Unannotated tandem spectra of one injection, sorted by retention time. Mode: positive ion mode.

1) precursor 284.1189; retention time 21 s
Strong (> 50 %):
133.102 151.112 169.122
Medium (15–50 %):
107.084 109.101
Weak (≤ 15 %):
81.069 91.053 93.068 105.068 108.087 109.065 110.107 113.060 123.114 127.074 134.105 149.094 152.115 170.126 186.149 187.135 204.160

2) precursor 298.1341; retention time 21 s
Strong (> 50 %):
147.117 165.128
Medium (15–50 %):
121.101 123.118 183.137
Weak (≤ 15 %):
81.068 93.070 95.084 105.068 107.085 119.084 123.079 127.075 137.132 141.092 143.105 148.120 149.096 166.130 167.107 200.163 201.148

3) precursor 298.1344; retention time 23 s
Strong (> 50 %):
147.117 165.127
Medium (15–50 %):
121.101 123.116 183.138
Weak (≤ 15 %):
81.069 93.069 95.084 105.070 107.085 119.085 123.079 127.075 137.131 141.091 148.119 149.096 166.131 167.106 184.140 185.117 201.149

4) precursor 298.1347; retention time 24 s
Strong (> 50 %):
147.117 165.127
Medium (15–50 %):
107.085 121.101 123.117 183.138
Weak (≤ 15 %):
81.069 95.085 105.068 109.064 119.085 123.081 127.075 141.090 143.107 148.121 149.097 166.131 167.107 184.141 185.117 201.147

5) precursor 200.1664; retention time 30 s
Strong (> 50 %):
156.138 183.149
Medium (15–50 %):
72.079 184.133
Weak (≤ 15 %):
72.010 72.100 85.064 91.059 105.067 119.084 123.083 123.117 147.116 155.076 156.075 157.143 165.127 172.134 173.139 182.121 183.102 200.169

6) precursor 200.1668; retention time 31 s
Strong (> 50 %):
156.138 183.149
Medium (15–50 %):
72.081 184.134
Weak (≤ 15 %):
83.052 85.066 107.088 121.101 123.079 123.117 137.097 147.119 154.123 155.070 157.141 165.093 165.125 172.130 173.134

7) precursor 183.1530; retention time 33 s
Strong (> 50 %):
156.139
Medium (15–50 %):
72.081 183.150
Weak (≤ 15 %):
73.083 85.064 157.142

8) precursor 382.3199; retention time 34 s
Strong (> 50 %):
183.150
Medium (15–50 %):
156.138
Weak (≤ 15 %):
72.080 157.141 184.152 200.176

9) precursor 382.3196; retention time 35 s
Strong (> 50 %):
183.150
Medium (15–50 %):
156.138
Weak (≤ 15 %):
72.080 157.141 184.152 200.175

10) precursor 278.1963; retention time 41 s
Strong (> 50 %):
278.194
Medium (15–50 %):
233.134
Weak (≤ 15 %):
84.081 91.054 105.070 106.072 117.070 118.074 129.070 141.069 155.086 178.078 179.085 191.086 192.090 193.101 204.094 205.101 207.118 218.109 234.136

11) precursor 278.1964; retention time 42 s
Strong (> 50 %):
278.194
Medium (15–50 %):
233.134
Weak (≤ 15 %):
84.080 91.054 92.058 105.070 106.073 117.070 118.073 129.070 141.070 155.086 178.077 179.085 191.086 192.091 193.100 204.093 205.102 207.117 218.109 234.136

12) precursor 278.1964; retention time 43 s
Strong (> 50 %):
278.194
Medium (15–50 %):
233.134
Weak (≤ 15 %):
84.080 91.054 92.057 105.070 106.073 117.070 118.073 129.070 141.070 155.086 178.078 179.085 191.086 192.089 193.101 204.094 205.102 207.117 218.109 234.136

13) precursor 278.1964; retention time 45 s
Strong (> 50 %):
278.193
Medium (15–50 %):
233.134
Weak (≤ 15 %):
84.080 91.054 92.056 105.069 106.073 117.070 118.073 129.070 141.071 155.085 178.078 179.085 191.086 192.090 193.101 204.093 205.101 207.117 218.109 234.136

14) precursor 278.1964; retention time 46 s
Strong (> 50 %):
278.194
Medium (15–50 %):
233.134
Weak (≤ 15 %):
84.080 91.054 105.070 106.073 117.070 118.073 129.069 141.070 155.086 178.078 179.085 191.086 192.090 193.100 204.093 205.101 207.117 218.109 234.136

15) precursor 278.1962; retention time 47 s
Strong (> 50 %):
278.194
Medium (15–50 %):
233.134
Weak (≤ 15 %):
84.080 91.054 105.070 106.073 117.070 118.072 129.070 141.070 155.086 178.078 179.085 191.086 192.089 193.101 204.093 205.101 207.116 218.109 234.136

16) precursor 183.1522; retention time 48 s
Strong (> 50 %):
156.139
Medium (15–50 %):
72.080 183.149
Weak (≤ 15 %):
73.083 85.064 157.141

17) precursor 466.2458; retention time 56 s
Strong (> 50 %):
293.152 311.161
Medium (15–50 %):
265.158 283.168 312.167 329.174
Weak (≤ 15 %):
193.083 201.090 211.112 223.111 237.126 238.127 247.145 251.139 269.114 284.177 294.158 313.177 330.182 353.173 371.177 389.191

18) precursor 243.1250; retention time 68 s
Strong (> 50 %):
113.059
Weak (≤ 15 %):
71.086 83.051 83.087 109.099 114.057 135.078 149.092 153.053 156.065 169.087 176.996 181.159 182.151 183.146 195.101 198.055 203.157 209.152 225.184 226.089 226.113

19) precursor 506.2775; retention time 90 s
Strong (> 50 %):
311.164 391.209
Medium (15–50 %):
293.153
Weak (≤ 15 %):
161.097 235.097 247.148 265.157 267.173 275.133 283.167 285.182 294.155 312.166 313.178 329.172 353.172 371.182 389.194 392.212 431.205 431.241 471.233

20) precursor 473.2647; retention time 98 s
Strong (> 50 %):
473.262
Medium (15–50 %):
171.068 279.192 283.178 294.155 295.169 311.158 312.174 371.184
Weak (≤ 15 %):
83.049 88.076 237.168 257.148 265.156 267.140 267.168 275.142 276.145 285.189 293.149 296.178 413.257

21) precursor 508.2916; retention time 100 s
Strong (> 50 %):
391.210
Medium (15–50 %):
311.164 313.178 392.214 431.240 433.218
Weak (≤ 15 %):
229.158 257.189 265.160 267.175 275.137 283.170 285.184 293.153 295.168 312.166 329.177 331.188 371.184 373.196 432.240 434.224

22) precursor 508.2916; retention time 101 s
Strong (> 50 %):
391.210
Medium (15–50 %):
311.163 313.177 392.214 431.241 433.219
Weak (≤ 15 %):
229.157 265.159 267.175 275.132 283.168 285.185 293.154 294.157 295.167 312.165 329.174 331.190 373.199 393.212 411.176 432.241

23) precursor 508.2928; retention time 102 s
Strong (> 50 %):
391.210
Medium (15–50 %):
311.163 313.178 392.213 431.239
Weak (≤ 15 %):
187.113 265.159 267.176 275.136 283.170 285.183 293.153 294.157 295.169 312.167 329.174 331.190 373.201 393.210 411.176 432.248 433.219

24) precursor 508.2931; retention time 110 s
Strong (> 50 %):
391.209
Medium (15–50 %):
392.212 431.238
Weak (≤ 15 %):
121.103 149.097 229.123 229.160 257.154 257.189 267.175 285.186 293.153 295.168 311.164 312.164 313.179 331.188 373.198 389.192 391.268 393.218 432.243

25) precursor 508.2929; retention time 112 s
Strong (> 50 %):
391.210
Medium (15–50 %):
392.214 431.240
Weak (≤ 15 %):
83.048 121.100 149.095 229.159 257.152 257.189 265.162 267.174 285.185 293.149 295.168 311.161 313.176 314.183 331.188 373.199 389.193 393.216 432.247

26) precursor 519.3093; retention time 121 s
Strong (> 50 %):
131.050 311.163
Medium (15–50 %):
88.080 132.053 267.174 293.154 295.167 313.173 369.157 519.305
Weak (≤ 15 %):
163.114 171.122 207.110 227.114 229.122 247.149 275.142 283.170 285.173 355.179 369.187 369.198

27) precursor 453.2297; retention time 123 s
Strong (> 50 %):
453.224
Medium (15–50 %):
105.032 197.131 201.126 215.140 227.145 257.194 267.175 285.181 295.169 296.170 313.176 314.183 315.186
Weak (≤ 15 %):
121.102 137.100 189.092 225.130 229.121 268.179 286.181 377.188

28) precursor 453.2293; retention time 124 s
Strong (> 50 %):
453.223
Medium (15–50 %):
105.032 201.128 215.143 229.158 257.185 297.182 313.176 353.172
Weak (≤ 15 %):
161.094 187.113 197.129 203.107 213.134 229.124 239.141 249.161 267.171 285.191 295.165 314.182 435.235

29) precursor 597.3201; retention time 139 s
Strong (> 50 %):
124.039
Weak (≤ 15 %):
106.029 125.042 135.079 161.095 213.128 225.127 239.142 249.162 253.161 265.161 267.172 277.158 285.184 293.154 294.157 295.168 311.163 313.178 355.186 415.211 475.229

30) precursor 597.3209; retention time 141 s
Strong (> 50 %):
124.039
Weak (≤ 15 %):
106.029 121.100 125.041 161.097 177.093 197.132 209.132 213.126 225.128 249.163 267.173 277.156 285.181 293.153 295.167 311.163 313.178 314.181 355.188 373.196 475.232

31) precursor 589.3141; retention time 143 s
Strong (> 50 %):
293.149
Medium (15–50 %):
83.052 102.092 157.998 181.094 223.106 247.153 283.177 309.168 311.164 313.181 337.157 354.178 355.175
Weak (≤ 15 %):
137.097 208.121 217.123 237.168 251.143 253.122 275.145 294.147

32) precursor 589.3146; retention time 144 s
Strong (> 50 %):
293.159 311.167 355.168
Medium (15–50 %):
71.053 83.049 102.089 103.087 157.102 157.997 159.999 173.095 223.110 233.189 235.142 265.157 283.166 294.159 295.172 313.176 329.169 393.199 469.158

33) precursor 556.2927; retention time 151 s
Strong (> 50 %):
131.049 521.250 554.241
Medium (15–50 %):
267.172 313.178 331.189 394.169 454.191 477.235 497.211
Weak (≤ 15 %):
132.052 229.157 257.188 285.183 295.168 296.169 314.181 315.186 393.166 453.186 455.195 522.256

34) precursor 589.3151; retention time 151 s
Strong (> 50 %):
157.999
Medium (15–50 %):
295.170 311.162 589.310
Weak (≤ 15 %):
102.092 145.102 159.010 159.998 173.097 175.072 197.138 225.127 247.134 253.118 265.159 267.173 270.117 285.186 293.155 313.182 331.185 433.227

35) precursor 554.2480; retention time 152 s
Strong (> 50 %):
267.174 295.169 313.179 393.166 453.186 475.231 554.241
Medium (15–50 %):
131.049 161.096 225.127 268.177 285.184 296.172 314.181 331.190 355.188 373.200 394.168 454.189 476.235
Weak (≤ 15 %):
239.141 521.251

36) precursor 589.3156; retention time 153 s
Strong (> 50 %):
158.000
Medium (15–50 %):
159.997 589.307
Weak (≤ 15 %):
155.088 159.007 173.130 193.102 197.137 211.145 213.127 225.129 225.173 251.105 267.170 293.159 295.163 296.174 301.176 311.170 313.179 314.189 433.221

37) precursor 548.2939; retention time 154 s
Strong (> 50 %):
293.155 311.167
Medium (15–50 %):
265.159 312.168
Weak (≤ 15 %):
83.048 161.096 195.117 223.112 233.132 237.164 247.148 251.142 266.162 267.137 275.137 283.169 294.157 353.174 371.185 393.205 411.216 471.236

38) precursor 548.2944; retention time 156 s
Strong (> 50 %):
293.155 311.167
Medium (15–50 %):
265.159 275.139 312.168
Weak (≤ 15 %):
83.049 161.096 195.117 223.112 233.132 237.164 247.148 251.143 266.162 267.137 283.169 294.157 353.174 371.185 393.205 411.216 471.237

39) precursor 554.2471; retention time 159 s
Strong (> 50 %):
267.173 295.167 313.178 475.231
Medium (15–50 %):
131.049 161.097 225.127 285.184 296.171 314.180 331.189 355.187 373.199 393.166 453.186 476.234 554.243
Weak (≤ 15 %):
229.158 249.164 268.176 277.156 454.191

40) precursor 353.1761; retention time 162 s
Strong (> 50 %):
265.159 293.154 353.176
Medium (15–50 %):
171.082 209.136 223.114 251.144 294.159 311.173
Weak (≤ 15 %):
131.085 159.081 167.078 183.080 209.093 212.119 220.117 221.124 247.146 257.128 275.145 283.172 295.172

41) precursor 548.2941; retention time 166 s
Strong (> 50 %):
311.167
Medium (15–50 %):
265.159 293.155 312.168
Weak (≤ 15 %):
83.049 161.097 175.075 195.117 223.112 233.132 237.164 247.148 251.143 266.162 275.138 283.169 294.157 353.174 371.185 393.206 411.216 471.237

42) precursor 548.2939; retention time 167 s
Strong (> 50 %):
311.167
Medium (15–50 %):
265.159 293.155 312.168
Weak (≤ 15 %):
83.049 161.096 195.118 223.112 233.132 237.164 247.148 251.143 266.162 267.138 275.138 283.170 294.157 353.174 371.185 393.206 411.216 471.237

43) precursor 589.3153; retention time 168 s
Strong (> 50 %):
158.001
Weak (≤ 15 %):
133.104 158.999 159.082 159.124 159.998 175.078 184.123 193.094 211.152 225.126 239.142 251.118 253.114 267.171 283.168 285.188 293.157 295.167 311.164 313.176 433.222

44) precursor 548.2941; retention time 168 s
Strong (> 50 %):
293.155 311.167
Medium (15–50 %):
265.159 312.168
Weak (≤ 15 %):
83.048 161.096 175.075 195.117 223.112 233.132 237.164 247.148 251.143 266.162 275.138 283.169 294.157 353.174 371.185 393.204 411.216 471.236

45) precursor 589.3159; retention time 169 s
Strong (> 50 %):
158.000 589.313
Medium (15–50 %):
293.154 313.179 433.218
Weak (≤ 15 %):
105.070 146.102 159.005 159.997 163.120 177.090 181.096 205.089 209.136 213.095 221.137 223.121 225.129 267.172 277.162 295.167 311.162

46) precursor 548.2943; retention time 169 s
Strong (> 50 %):
293.155 311.167
Medium (15–50 %):
265.159 312.168
Weak (≤ 15 %):
83.048 161.096 175.076 223.112 233.132 237.164 247.148 251.143 266.162 267.138 275.138 283.169 294.157 353.174 371.185 393.206 411.216 471.237

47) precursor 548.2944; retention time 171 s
Strong (> 50 %):
293.155 311.167
Medium (15–50 %):
265.159 312.168
Weak (≤ 15 %):
83.048 161.096 175.075 223.111 233.133 237.164 247.148 251.143 266.162 267.138 275.138 283.169 294.157 353.174 371.185 393.205 411.216 471.237

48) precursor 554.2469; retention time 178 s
Strong (> 50 %):
393.165 453.188 554.242
Medium (15–50 %):
312.168 313.172 394.170 454.187
Weak (≤ 15 %):
249.160 267.175 284.170 293.154 294.155 295.160 296.164 311.164 314.172 315.173 333.147 365.170 455.190 475.229 475.258

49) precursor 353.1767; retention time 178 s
Strong (> 50 %):
247.146 265.157 293.151 353.176
Medium (15–50 %):
105.070 159.077 195.114 209.098 223.119 251.107 251.140 266.163 275.144 295.168 311.161 312.253
Weak (≤ 15 %):
209.129 224.128 233.132 235.109 242.146 294.150

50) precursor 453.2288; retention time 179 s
Strong (> 50 %):
353.175
Medium (15–50 %):
83.049 293.154 354.177
Weak (≤ 15 %):
105.033 119.084 265.158 273.183 275.143 283.167 294.157 295.170 311.160 313.181 314.185 325.189 329.177 330.176 393.209 394.209 451.207 453.224

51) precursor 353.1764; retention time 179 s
Strong (> 50 %):
265.159 293.152 353.174
Medium (15–50 %):
105.068 195.118 200.126 223.116 242.143 247.151 266.162 294.153 311.168 312.250
Weak (≤ 15 %):
171.082 196.124 209.096 210.103 211.114 237.092 249.128 251.105 251.148

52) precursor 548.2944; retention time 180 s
Strong (> 50 %):
293.155 311.168
Medium (15–50 %):
265.159 275.138 312.168
Weak (≤ 15 %):
83.049 161.096 175.075 195.117 223.112 233.132 237.163 247.149 251.143 266.163 283.170 294.157 353.174 371.185 393.205 411.216 471.237

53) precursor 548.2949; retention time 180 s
Strong (> 50 %):
293.155 311.168
Medium (15–50 %):
265.159 275.138 312.168 371.185
Weak (≤ 15 %):
83.048 161.096 195.117 223.112 233.132 237.164 247.148 251.143 266.162 283.169 294.157 353.174 372.188 393.206 411.216 471.238

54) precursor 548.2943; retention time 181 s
Strong (> 50 %):
293.155 311.167
Medium (15–50 %):
265.159 275.138 312.168 371.186
Weak (≤ 15 %):
83.049 161.096 175.076 195.117 223.112 233.132 237.164 247.148 251.143 266.162 283.169 294.157 353.175 393.205 411.216 471.238

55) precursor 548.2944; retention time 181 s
Strong (> 50 %):
293.155 311.167
Medium (15–50 %):
265.159 275.138 312.168 371.185
Weak (≤ 15 %):
83.049 161.096 175.075 195.117 223.112 233.132 237.164 247.148 251.142 266.162 283.170 294.157 353.175 393.205 411.216 471.238

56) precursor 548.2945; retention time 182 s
Strong (> 50 %):
293.155 311.168
Medium (15–50 %):
265.159 275.138 312.168
Weak (≤ 15 %):
83.048 161.097 175.075 195.117 223.112 233.133 237.164 247.148 251.143 266.162 283.169 294.157 353.175 371.185 393.206 411.216 471.237

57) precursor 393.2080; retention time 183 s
Strong (> 50 %):
83.047 149.023 293.153 393.211
Medium (15–50 %):
167.033 229.084 275.146 279.168 295.164 309.146 311.162
Weak (≤ 15 %):
71.050 188.139 197.103 223.112 252.152 255.097 267.176 285.197 294.166 358.250 375.194

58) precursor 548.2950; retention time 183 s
Strong (> 50 %):
293.155 311.168
Medium (15–50 %):
265.159 275.138 312.168
Weak (≤ 15 %):
83.049 161.096 223.112 233.133 237.164 247.148 251.143 266.162 267.138 283.170 294.157 353.175 371.186 372.189 393.206 411.216 471.237

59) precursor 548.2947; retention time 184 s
Strong (> 50 %):
293.155 311.167
Medium (15–50 %):
265.159 275.138 312.168
Weak (≤ 15 %):
83.049 161.096 195.117 223.112 233.133 237.164 247.148 251.143 266.162 283.169 294.157 353.175 371.185 372.188 393.206 411.216 471.237

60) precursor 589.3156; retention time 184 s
Strong (> 50 %):
158.001
Medium (15–50 %):
589.311
Weak (≤ 15 %):
135.081 145.099 157.103 159.996 211.147 225.131 237.128 239.140 239.181 249.160 265.157 267.171 293.153 295.163 311.156 313.187 314.183 331.184 373.201 433.219

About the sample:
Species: Euphorbia abdelkuri
MS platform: Maxis II q-TOF
Preparation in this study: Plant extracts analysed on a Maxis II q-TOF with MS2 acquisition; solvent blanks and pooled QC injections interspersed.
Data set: Various plant parts
Accession: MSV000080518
